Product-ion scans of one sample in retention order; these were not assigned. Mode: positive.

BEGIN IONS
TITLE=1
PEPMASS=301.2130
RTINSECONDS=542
125.0922 7
139.1405 7
145.1186 6
233.1172 8
235.1332 7
239.2359 8
240.2379 12
257.2409 7
257.2708 7
258.2487 49
259.2490 8
263.2067 7
264.2046 7
276.2594 13
277.1445 6
281.1415 7
301.2109 100
END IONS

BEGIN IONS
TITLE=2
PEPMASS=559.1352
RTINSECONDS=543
177.1273 7
180.0690 5
235.1242 5
245.9676 6
248.1575 5
291.1879 10
297.1960 5
301.2101 100
302.2141 23
304.3653 5
329.1567 6
420.3436 5
459.3074 5
489.2285 5
494.1184 6
513.1993 5
556.3916 7
559.1310 68
END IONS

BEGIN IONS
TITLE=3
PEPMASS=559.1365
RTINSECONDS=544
123.1208 10
205.0276 7
233.1229 8
242.9549 9
258.8900 9
275.7211 7
301.2104 100
302.2104 21
313.1990 9
322.7600 7
358.0520 7
360.2057 9
388.1713 10
436.2082 8
556.3109 9
557.3300 7
557.3694 8
559.1296 34
END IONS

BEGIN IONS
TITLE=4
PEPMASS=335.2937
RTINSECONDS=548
97.0626 5
123.1141 6
140.1539 5
158.9570 5
173.1313 5
219.1030 5
250.0794 5
259.2775 5
261.1235 4
263.1634 4
281.1943 5
315.1108 4
333.1569 8
333.1976 6
333.2313 5
333.2721 9
333.3336 10
335.2908 100
END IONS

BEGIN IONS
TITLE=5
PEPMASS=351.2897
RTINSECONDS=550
100.0753 4
137.1296 3
189.1271 3
191.1371 3
277.2138 3
287.2317 4
293.2820 14
294.2863 4
302.2607 7
303.2271 2
303.2654 27
304.2703 8
310.3064 4
331.3025 4
334.2890 4
336.2536 3
349.1864 2
351.2875 100
END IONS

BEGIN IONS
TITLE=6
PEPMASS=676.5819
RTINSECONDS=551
176.1351 5
224.7634 4
231.1701 9
239.1203 4
270.9468 4
302.2515 7
303.2708 12
314.2533 4
323.7586 4
338.2383 5
348.7732 4
349.2361 4
351.2858 100
352.2885 21
376.2805 4
501.3423 4
502.3143 4
512.4250 6
END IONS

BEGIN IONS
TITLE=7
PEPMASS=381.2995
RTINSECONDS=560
107.0856 4
107.9669 6
109.1007 12
158.9664 8
184.8838 4
186.9899 4
195.0937 5
241.1247 5
274.3050 4
288.9635 4
315.2204 4
342.1732 4
347.8850 5
357.1974 5
366.1909 5
378.7860 5
379.2471 4
381.2962 100
END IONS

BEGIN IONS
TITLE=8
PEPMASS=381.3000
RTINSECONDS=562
84.1136 4
109.1017 19
120.9901 4
127.1101 6
137.0726 4
161.1326 3
175.1564 4
214.9134 3
243.9361 4
272.2060 3
278.2882 3
311.2365 4
315.2262 4
316.2205 4
325.2785 3
331.2755 3
365.3291 3
381.2988 100
END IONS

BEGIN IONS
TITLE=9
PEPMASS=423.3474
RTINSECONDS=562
143.0791 6
151.0726 8
155.1955 5
177.1110 5
203.0602 5
265.1917 8
297.1303 6
313.1954 6
423.3461 100
END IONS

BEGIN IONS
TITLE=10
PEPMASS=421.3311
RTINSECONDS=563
54.0650 13
151.0750 13
153.0728 14
177.1221 55
206.1947 16
211.0790 18
252.1957 16
255.1629 14
264.0940 16
268.1851 13
288.2027 12
291.1909 56
292.1896 14
306.8976 12
341.2276 12
403.3131 37
419.4445 14
421.3277 100
END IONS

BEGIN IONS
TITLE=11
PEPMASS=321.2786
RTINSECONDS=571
169.1009 7
175.1166 8
189.8528 7
225.1510 9
234.9555 8
236.8783 8
249.1861 7
258.0576 8
275.1940 7
277.2264 7
280.7436 7
299.8877 7
319.1530 5
319.2223 66
321.2746 100
END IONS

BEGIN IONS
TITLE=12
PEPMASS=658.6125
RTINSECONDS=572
147.0054 7
219.1947 11
226.9440 7
230.2028 11
232.1122 9
259.1113 8
278.2454 8
278.2807 8
281.0912 7
298.1230 10
303.0851 8
376.9063 9
450.2579 7
489.1357 8
523.0934 10
629.6294 9
642.5904 8
658.6091 100
END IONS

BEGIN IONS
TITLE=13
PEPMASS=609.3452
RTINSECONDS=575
123.9395 8
152.1144 7
252.1932 7
387.0904 8
404.8242 8
414.8285 8
421.2385 14
467.2238 8
490.5324 8
494.2644 8
507.2784 9
508.2884 16
522.2936 7
536.3459 7
581.3144 18
583.3362 10
585.3449 7
609.3426 100
END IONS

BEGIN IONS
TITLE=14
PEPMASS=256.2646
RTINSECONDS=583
106.0072 5
114.0584 4
137.0995 6
140.0717 6
141.9791 4
173.9943 4
178.9889 7
189.1632 5
196.1518 4
213.8965 5
218.9296 4
231.0613 4
236.0587 4
238.2487 4
238.9358 5
240.2636 4
256.2628 100
END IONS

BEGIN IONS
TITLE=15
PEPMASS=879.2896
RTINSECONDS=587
107.9693 5
172.1171 15
174.1100 6
226.9513 10
268.0290 9
286.3179 5
320.8613 5
391.6582 5
403.8399 6
432.1739 5
471.1061 100
472.1067 32
473.1050 59
474.1043 15
475.1055 17
475.1605 5
477.0931 5
650.7957 5
END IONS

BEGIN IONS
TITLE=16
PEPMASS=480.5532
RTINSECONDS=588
341.2425 9
355.2029 10
441.3087 6
478.2229 9
480.5487 100
END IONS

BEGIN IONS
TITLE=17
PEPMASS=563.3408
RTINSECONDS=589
157.0957 2
198.1497 3
226.9526 7
231.0035 2
256.2770 2
261.1912 2
294.9376 6
328.1386 3
362.9253 8
378.0274 2
430.9073 7
466.5367 3
513.9878 2
538.3519 3
538.6937 3
560.9020 2
561.3834 4
563.3358 100
END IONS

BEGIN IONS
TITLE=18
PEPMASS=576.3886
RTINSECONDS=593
158.9609 26
226.9536 11
238.8984 12
301.0368 12
306.8955 13
318.8882 13
359.7899 11
446.3380 11
540.3474 10
565.3884 17
565.8949 19
566.3779 13
573.3691 10
573.4036 25
574.4210 18
576.3881 100
END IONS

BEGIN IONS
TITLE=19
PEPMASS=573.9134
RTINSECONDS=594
132.0969 44
134.0899 71
209.1518 59
246.1324 44
319.3753 47
338.3475 44
361.2449 68
371.1818 56
392.6738 48
439.2392 56
476.2529 47
532.8241 58
537.6866 51
565.3850 100
571.3232 56
END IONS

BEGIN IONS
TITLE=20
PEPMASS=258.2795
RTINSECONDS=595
129.0045 6
139.9940 10
158.9849 8
159.1029 6
169.1247 6
174.0678 6
178.9916 7
189.1711 7
207.1795 10
215.8952 6
233.0533 7
233.8978 7
238.2571 7
240.2629 7
256.1818 7
256.2622 69
256.3054 6
258.2784 100
END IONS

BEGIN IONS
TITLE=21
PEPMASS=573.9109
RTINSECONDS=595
178.0954 71
219.0622 78
275.0279 71
371.1481 71
434.8464 73
437.8648 73
439.8620 80
565.9056 92
569.3198 100
571.6063 71
573.9113 88
END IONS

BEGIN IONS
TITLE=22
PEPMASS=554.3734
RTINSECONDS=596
199.1265 4
225.0845 4
252.8767 4
279.2062 4
317.2034 4
416.2612 4
418.2452 4
419.2308 4
420.8870 6
461.3405 5
510.4487 5
540.5076 4
543.8901 8
551.8926 16
552.3271 4
552.3872 5
552.8206 5
554.3707 100
END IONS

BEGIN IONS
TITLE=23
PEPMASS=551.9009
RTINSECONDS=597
191.0649 61
225.0982 61
235.1274 61
343.2392 72
358.7689 86
428.2565 88
431.3677 81
529.3173 100
543.3942 91
543.8765 77
548.3455 81
549.3451 46
549.4237 63
550.3291 61
END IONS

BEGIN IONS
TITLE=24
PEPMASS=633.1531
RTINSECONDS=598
220.1243 7
226.9495 25
235.1254 10
264.2667 28
265.2713 9
278.1597 7
278.2840 25
362.9280 25
430.9162 18
498.8999 7
569.7530 7
598.9044 13
600.6074 10
618.6172 76
619.6177 12
631.4257 7
631.4821 7
633.1521 100
END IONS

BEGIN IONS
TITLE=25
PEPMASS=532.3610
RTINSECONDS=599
133.0826 5
158.9701 4
177.1195 6
226.9473 10
232.1248 6
236.1845 5
269.9556 5
320.1773 4
325.1718 4
362.9283 9
395.7366 4
443.3425 4
465.2148 9
468.2919 5
529.3732 12
529.8787 10
530.4007 4
532.3589 100
END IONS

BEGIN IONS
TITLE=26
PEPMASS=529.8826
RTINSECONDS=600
158.9651 52
200.9506 61
210.1295 77
232.1297 65
287.3225 67
329.2545 65
362.9300 60
373.8645 56
395.2278 64
395.7180 61
427.3056 57
427.3796 56
461.0840 53
497.3006 55
521.3115 59
521.3669 60
521.8687 100
527.3970 53
END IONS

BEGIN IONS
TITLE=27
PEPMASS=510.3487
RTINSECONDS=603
144.0783 5
158.9621 6
172.1062 5
229.2130 6
242.2882 6
247.1734 5
256.2769 7
341.3380 5
373.7055 4
395.4673 6
413.2554 5
463.3283 4
472.1055 4
489.7955 4
507.9275 6
508.3671 5
508.5786 100
510.3441 51
END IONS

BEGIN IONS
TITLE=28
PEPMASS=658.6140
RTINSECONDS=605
158.9664 6
184.8868 5
189.1299 4
242.9489 5
293.7575 5
294.9310 4
299.1582 5
320.8644 5
394.2221 5
456.8312 7
499.2990 5
524.8305 5
573.3490 5
577.3688 4
617.4927 5
630.8086 5
656.4255 5
658.6096 100
END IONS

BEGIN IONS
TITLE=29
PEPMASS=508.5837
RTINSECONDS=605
165.0879 4
201.1308 3
226.9490 6
270.2789 3
270.3182 3
284.2903 4
285.3350 3
342.1700 3
374.2179 4
377.2116 3
409.2368 3
488.3217 3
499.3625 6
499.8457 4
505.7863 3
506.3416 5
506.5555 3
508.5808 100
END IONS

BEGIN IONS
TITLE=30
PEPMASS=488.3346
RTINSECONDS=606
105.0687 7
160.9635 8
189.1217 7
192.1831 7
226.9500 7
341.1988 9
352.8049 12
437.2443 6
453.2954 8
485.3617 15
486.2655 7
486.3617 10
486.3758 15
486.4236 9
486.5009 8
488.3303 100
END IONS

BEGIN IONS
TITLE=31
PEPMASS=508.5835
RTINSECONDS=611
62.9290 5
111.1209 5
132.0538 4
163.1095 6
185.9656 4
216.0620 5
254.2884 5
256.2986 10
268.2966 5
270.9798 5
436.7328 4
439.1444 4
445.3474 5
490.5280 4
506.1986 5
506.5524 6
506.7406 5
508.5803 100
END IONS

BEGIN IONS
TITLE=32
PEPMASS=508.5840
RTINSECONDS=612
255.2782 5
256.2968 6
257.3029 5
266.2858 6
270.3153 12
276.1582 7
284.2908 6
306.8882 5
346.7881 6
347.7784 5
405.7060 6
421.8224 6
488.3576 6
492.5406 5
499.3531 6
506.5507 5
506.5829 8
508.5804 100
END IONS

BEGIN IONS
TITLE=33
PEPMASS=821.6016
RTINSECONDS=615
124.9119 7
226.9498 28
252.8700 7
317.1357 7
448.2923 7
453.8255 7
465.2555 7
494.5623 14
495.5661 8
515.9081 7
545.0325 8
564.5809 8
620.8261 7
659.6292 7
686.7233 11
818.7052 8
819.7181 8
821.5989 100
END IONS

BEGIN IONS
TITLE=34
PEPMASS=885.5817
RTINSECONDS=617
136.8469 4
145.0238 4
301.1376 7
393.1127 4
410.4698 10
413.2674 37
414.2633 7
462.3195 4
477.8365 4
494.5654 70
495.2997 100
495.5644 25
496.3040 37
496.5651 11
821.6019 5
881.5909 4
882.5779 4
883.6441 4
END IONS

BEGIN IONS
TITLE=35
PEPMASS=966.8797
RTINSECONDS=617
226.9483 19
368.8741 6
446.8902 5
455.1281 5
492.2090 6
492.5517 10
494.5636 100
495.2990 56
495.5675 47
496.3040 19
496.5636 9
576.1121 7
577.4218 6
579.1592 5
651.9077 7
887.2752 6
922.0121 6
966.8768 11
END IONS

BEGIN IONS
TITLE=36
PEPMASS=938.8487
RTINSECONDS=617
163.0739 7
226.9510 8
240.8688 7
275.1633 7
379.9265 8
392.0362 8
393.3022 7
413.2666 22
416.8010 6
430.9080 6
466.5325 100
467.5373 51
468.5446 11
469.5585 7
547.3403 15
672.7545 7
804.7251 6
805.1542 8
END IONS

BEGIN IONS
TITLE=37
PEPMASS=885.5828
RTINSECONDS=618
158.9609 7
203.0634 7
226.9540 20
252.8731 7
280.1511 8
379.0695 7
410.4749 11
413.2577 20
493.4636 8
494.5657 100
495.3023 68
495.5691 54
496.3049 18
496.5690 13
497.3045 13
532.2740 7
638.3091 9
719.8787 9
END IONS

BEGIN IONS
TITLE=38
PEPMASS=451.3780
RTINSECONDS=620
178.9888 5
271.2061 4
277.1409 5
342.2472 6
381.3046 5
413.2122 5
413.2681 20
414.2734 5
448.5153 6
449.3755 4
451.3740 100
END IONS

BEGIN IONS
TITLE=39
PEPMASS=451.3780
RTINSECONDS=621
121.0362 5
125.0609 5
184.8894 6
259.0247 5
260.0154 6
311.1842 8
316.0340 5
369.2255 6
371.2054 5
378.2328 6
382.2808 6
413.2647 20
416.1629 5
433.0509 6
448.2582 5
449.2912 6
449.4434 5
451.3738 100
END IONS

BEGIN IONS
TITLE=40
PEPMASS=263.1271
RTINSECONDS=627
109.1034 10
111.1167 6
180.9863 8
222.9294 7
243.0577 7
252.8733 6
261.1302 41
261.1885 7
263.1266 100
END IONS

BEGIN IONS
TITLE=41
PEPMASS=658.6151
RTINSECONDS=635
158.9669 6
184.8917 5
207.1388 6
226.9605 8
252.8743 15
277.1734 5
341.1097 6
362.9302 7
374.8757 5
454.7956 5
471.0375 6
473.0932 6
524.8198 5
557.9637 6
592.8052 5
592.8840 5
656.5026 5
658.6061 100
END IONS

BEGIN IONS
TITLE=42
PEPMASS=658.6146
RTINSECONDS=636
137.1122 4
158.9620 6
184.8919 4
226.9506 8
252.8748 14
259.0116 4
310.9234 4
388.8418 4
401.2153 4
456.8386 8
466.2296 4
472.1358 3
524.8268 6
525.8366 5
569.7795 3
592.8145 5
603.3693 3
658.6097 100
END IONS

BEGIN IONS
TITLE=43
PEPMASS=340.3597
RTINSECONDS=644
121.0997 3
184.1676 4
184.8949 3
202.8960 3
260.1599 3
284.2970 3
304.1637 3
321.3050 3
338.3421 10
340.3574 100
END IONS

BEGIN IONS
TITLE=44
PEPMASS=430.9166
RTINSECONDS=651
90.9957 9
105.0667 9
158.9638 22
177.0927 8
186.8812 7
226.9510 100
227.9543 15
228.9543 6
248.2827 7
251.0407 8
252.8708 12
262.2218 8
318.8619 7
361.0451 7
387.1685 8
428.2915 5
428.7419 7
430.9165 9
END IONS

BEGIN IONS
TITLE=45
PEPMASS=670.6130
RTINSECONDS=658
138.0904 11
158.9660 12
226.9516 54
265.9669 9
292.9697 10
362.9251 16
393.1198 11
398.8428 14
430.9100 12
498.9084 9
538.8229 9
566.9468 11
583.9048 11
604.7650 13
650.9514 9
667.4875 10
668.5877 11
670.6084 100
END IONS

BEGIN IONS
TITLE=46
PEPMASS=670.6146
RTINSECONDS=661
160.9686 5
226.9512 21
247.1488 7
251.1323 5
335.1379 5
362.9276 11
363.2914 5
365.4455 5
430.9120 10
431.9281 6
498.8961 5
503.3009 5
507.2513 5
635.3976 5
667.1121 5
668.5992 9
668.6625 6
670.6116 100
END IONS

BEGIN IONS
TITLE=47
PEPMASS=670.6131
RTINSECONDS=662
158.9585 9
161.0945 4
226.9504 17
230.9397 4
317.2057 4
331.2012 4
357.2574 4
362.9249 9
388.8574 4
430.9056 7
455.2373 4
498.9045 5
499.8985 5
552.7529 4
569.8789 4
608.4836 5
615.4357 5
670.6086 100
END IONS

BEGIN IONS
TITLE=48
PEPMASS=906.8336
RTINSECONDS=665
107.9671 9
166.0740 11
226.9518 100
247.1301 11
269.2069 10
286.9816 11
294.9375 15
362.9264 24
430.9106 18
438.4940 10
494.5636 13
498.9117 31
566.8888 24
607.2476 11
634.8786 19
702.8638 11
804.2847 11
903.5816 20
END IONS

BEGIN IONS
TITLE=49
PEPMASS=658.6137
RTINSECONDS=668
156.9882 5
158.9670 6
218.9261 5
219.0881 4
226.9514 13
238.9076 5
336.9318 4
408.9501 4
409.3044 4
456.8327 7
491.7793 5
497.6804 4
512.1838 5
524.8243 9
592.5836 4
642.0643 4
644.7047 5
658.6081 100
END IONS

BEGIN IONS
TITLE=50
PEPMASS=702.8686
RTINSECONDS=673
123.0392 10
146.1163 11
158.9643 27
226.9507 100
227.9547 16
239.9336 10
246.1266 10
294.9441 12
362.9246 41
363.9278 15
364.9242 16
430.9131 50
439.1065 10
450.3466 10
465.0062 10
498.9007 25
602.4904 10
700.6577 13
END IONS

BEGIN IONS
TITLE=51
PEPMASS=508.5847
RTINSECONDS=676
226.9510 3
226.9771 2
256.2613 3
256.2968 3
258.1191 3
270.3148 2
284.3340 2
305.8044 2
309.0008 2
443.5094 2
478.7678 2
492.5346 1
506.5170 4
506.5593 5
508.5810 100
END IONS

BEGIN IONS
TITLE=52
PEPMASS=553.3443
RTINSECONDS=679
158.1179 3
169.0833 3
177.1326 3
241.1345 3
243.9552 3
263.1542 3
362.9274 3
441.2168 10
458.3585 3
497.2771 100
498.2825 27
499.2889 7
550.4164 3
550.5949 5
550.6246 5
551.4178 4
551.6347 3
553.3417 3
END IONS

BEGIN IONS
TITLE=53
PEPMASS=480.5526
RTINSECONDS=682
140.9636 6
225.2563 4
226.2581 5
226.9562 5
228.2594 5
238.2719 5
254.2822 4
256.2603 3
268.2981 4
284.3108 5
285.2983 5
327.3393 4
441.1447 4
441.2952 6
443.7948 5
478.9946 4
480.5479 100
END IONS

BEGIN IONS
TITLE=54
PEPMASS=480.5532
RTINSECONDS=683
158.9595 4
189.0831 5
226.9427 5
239.1662 7
243.9368 5
256.2577 5
268.1461 5
270.3047 4
382.2877 5
412.9003 4
413.3291 4
442.2898 5
464.6923 4
477.3658 4
477.7901 3
478.5014 4
478.7583 5
480.5493 100
END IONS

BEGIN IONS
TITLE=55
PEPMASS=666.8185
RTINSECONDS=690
158.9656 30
226.9504 100
274.1881 18
294.9395 31
331.7341 24
352.3002 22
362.9274 90
384.3772 18
430.9091 73
431.9246 18
439.2089 26
495.5916 16
498.9084 30
582.9374 16
601.2093 18
626.1515 22
629.3879 17
664.7187 17
END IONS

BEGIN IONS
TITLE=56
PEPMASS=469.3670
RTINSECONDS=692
72.0728 7
111.1103 6
116.0492 5
172.1180 9
214.2547 6
226.9572 7
242.2792 8
258.8710 7
268.9629 8
440.2751 8
466.5312 37
466.8234 6
467.2814 5
467.3373 7
467.5374 31
469.3647 100
END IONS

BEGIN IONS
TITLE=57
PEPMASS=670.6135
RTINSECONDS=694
158.9653 5
193.1753 2
226.9482 9
227.9461 5
228.9623 2
242.9338 2
294.9370 3
296.0411 3
355.0614 2
362.9224 13
396.4190 3
430.9139 10
472.7429 2
498.8954 6
566.8953 6
599.4419 3
668.6462 3
670.6102 100
END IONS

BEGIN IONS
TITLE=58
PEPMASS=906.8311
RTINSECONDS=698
105.0749 13
158.9624 14
226.9508 100
227.9558 21
269.9717 11
294.9381 13
297.2476 12
362.9243 12
430.9127 17
457.3772 10
566.8928 25
631.2592 13
634.8717 17
702.8637 25
770.8448 21
839.8248 11
904.5817 11
906.8341 12
END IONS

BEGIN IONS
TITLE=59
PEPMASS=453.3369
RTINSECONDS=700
122.1042 2
181.9889 2
187.0359 22
188.0354 3
214.2518 4
224.8739 2
232.1304 2
247.1612 2
256.2549 2
259.0151 3
311.3141 2
320.8594 2
368.4076 2
370.8374 2
377.1304 2
421.3599 2
451.2494 2
453.3326 100
END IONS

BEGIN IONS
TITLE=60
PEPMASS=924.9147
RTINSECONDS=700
158.9616 13
226.9495 28
286.9206 9
296.1982 8
321.2638 8
362.9276 24
401.3474 8
415.8260 8
494.5656 100
495.5705 51
496.5723 16
554.2242 10
702.8571 14
720.7705 10
921.5630 16
922.0075 30
922.9891 10
923.0551 11
END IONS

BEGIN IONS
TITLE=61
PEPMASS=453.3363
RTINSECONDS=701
54.9143 2
165.0523 2
182.8951 2
187.0371 49
188.0395 6
242.2798 2
296.9907 2
317.9338 2
337.8582 2
362.7493 2
362.9196 2
383.3015 3
384.2607 2
418.2733 3
445.1795 2
451.3994 3
451.4393 2
453.3348 100
END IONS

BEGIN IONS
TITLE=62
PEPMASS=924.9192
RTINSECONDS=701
158.9599 11
226.9511 43
298.9521 9
325.1895 11
362.9242 27
422.8857 9
472.9373 9
494.5667 100
495.5685 50
496.5787 9
539.2354 9
735.4219 9
770.8584 11
787.8518 11
882.9411 9
888.7701 10
922.0026 28
923.0090 16
END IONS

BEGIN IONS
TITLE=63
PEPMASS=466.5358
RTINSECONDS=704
107.9627 7
137.0725 8
158.9645 13
216.9194 5
223.2289 6
226.9488 7
270.3176 7
301.0022 6
374.4521 7
430.9155 7
464.3445 6
466.5321 100
END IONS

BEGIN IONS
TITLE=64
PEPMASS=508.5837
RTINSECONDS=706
182.1557 2
210.1208 3
212.0930 2
226.9490 4
288.7885 2
334.9306 2
371.0906 2
371.1630 4
445.8098 2
460.2338 2
471.7869 2
474.8136 2
503.5292 2
505.2501 2
505.5084 2
505.8139 2
506.5702 8
508.5821 100
END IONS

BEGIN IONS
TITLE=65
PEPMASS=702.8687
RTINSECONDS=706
158.9645 26
173.0611 9
177.0188 8
225.8872 9
226.9513 100
235.1295 20
294.9428 12
362.9266 41
366.8550 8
391.2526 9
397.7119 12
430.9147 94
431.9284 9
453.2537 8
475.4079 9
498.9021 20
566.8866 17
634.8807 18
END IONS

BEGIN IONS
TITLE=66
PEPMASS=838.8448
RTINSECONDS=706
158.9635 14
226.9508 100
227.9739 6
243.9399 8
265.2702 6
294.9405 11
357.1909 6
359.2666 7
362.9258 12
363.9354 7
498.8950 9
500.8967 6
566.8913 16
634.8763 9
702.8674 23
703.8603 8
835.5775 8
835.7924 6
END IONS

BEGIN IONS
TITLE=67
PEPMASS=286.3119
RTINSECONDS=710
60.0173 6
96.9373 6
115.1109 5
191.1472 6
216.9159 4
218.9179 5
220.0089 5
229.1292 5
245.1068 6
268.2624 5
268.3001 4
284.2878 8
284.3329 6
286.3100 100
END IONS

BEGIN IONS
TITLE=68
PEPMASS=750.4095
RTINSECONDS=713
190.0942 3
243.9371 5
390.9521 3
447.1667 3
494.5506 4
495.4141 3
654.3185 3
679.7969 4
693.3477 3
695.3469 8
696.3449 5
709.3768 100
710.3786 64
711.3762 54
712.3743 25
713.3837 11
746.8568 5
748.8441 3
END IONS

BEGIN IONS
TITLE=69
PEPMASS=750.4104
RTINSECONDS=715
226.9536 2
693.3439 7
694.3598 4
709.3781 100
709.5218 3
710.3817 41
711.3784 54
712.3799 21
713.3826 7
750.4153 4
END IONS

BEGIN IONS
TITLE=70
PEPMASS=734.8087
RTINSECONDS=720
70.0145 12
122.0985 8
158.9659 8
174.9329 8
226.9506 100
228.9576 10
311.9223 9
362.9287 25
430.9095 30
431.9262 10
432.9355 14
498.9048 13
499.9045 13
622.9557 10
702.8549 13
732.5323 8
732.8306 19
734.8067 8
END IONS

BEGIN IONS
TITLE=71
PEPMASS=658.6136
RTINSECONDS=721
158.9632 7
174.9930 4
180.0767 5
226.9569 6
243.2806 5
322.8814 4
352.9108 4
362.9266 4
363.9207 5
494.5632 4
495.5739 5
504.8734 4
514.4659 5
524.8271 7
578.4828 4
620.8942 5
652.0232 5
658.6092 100
END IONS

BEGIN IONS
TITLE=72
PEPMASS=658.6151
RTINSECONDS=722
122.0984 5
158.9673 3
158.9924 4
184.8886 4
226.9513 6
252.8727 4
285.0728 4
342.3395 3
362.9221 4
369.2410 3
472.3528 3
565.2382 3
617.4731 3
655.6071 3
655.9179 6
656.5363 3
656.5909 5
658.6103 100
END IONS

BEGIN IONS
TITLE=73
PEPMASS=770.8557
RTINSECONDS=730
120.9704 8
158.9620 24
226.9510 100
235.1359 10
294.9456 8
362.9271 21
417.0067 29
430.9140 22
433.0041 9
445.4979 11
465.4051 8
473.0715 20
474.0723 11
491.0784 10
498.9068 28
566.8872 19
634.8726 19
671.6337 9
END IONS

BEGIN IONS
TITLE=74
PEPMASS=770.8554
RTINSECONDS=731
133.1015 9
147.1194 11
157.1039 8
158.9617 21
226.9516 100
357.1503 11
362.9236 19
401.2372 7
417.0110 11
430.9137 20
473.0708 15
493.0409 8
498.8953 26
499.9014 8
566.8893 23
634.8867 26
702.8687 14
770.8466 9
END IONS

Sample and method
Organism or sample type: Cyanobacteria
Mass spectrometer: maXis
Preparation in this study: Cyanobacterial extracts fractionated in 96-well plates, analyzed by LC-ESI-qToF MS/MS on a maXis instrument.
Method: LC-ESI-qToF MS/MS, maXis
Dataset: Cyanobacteria
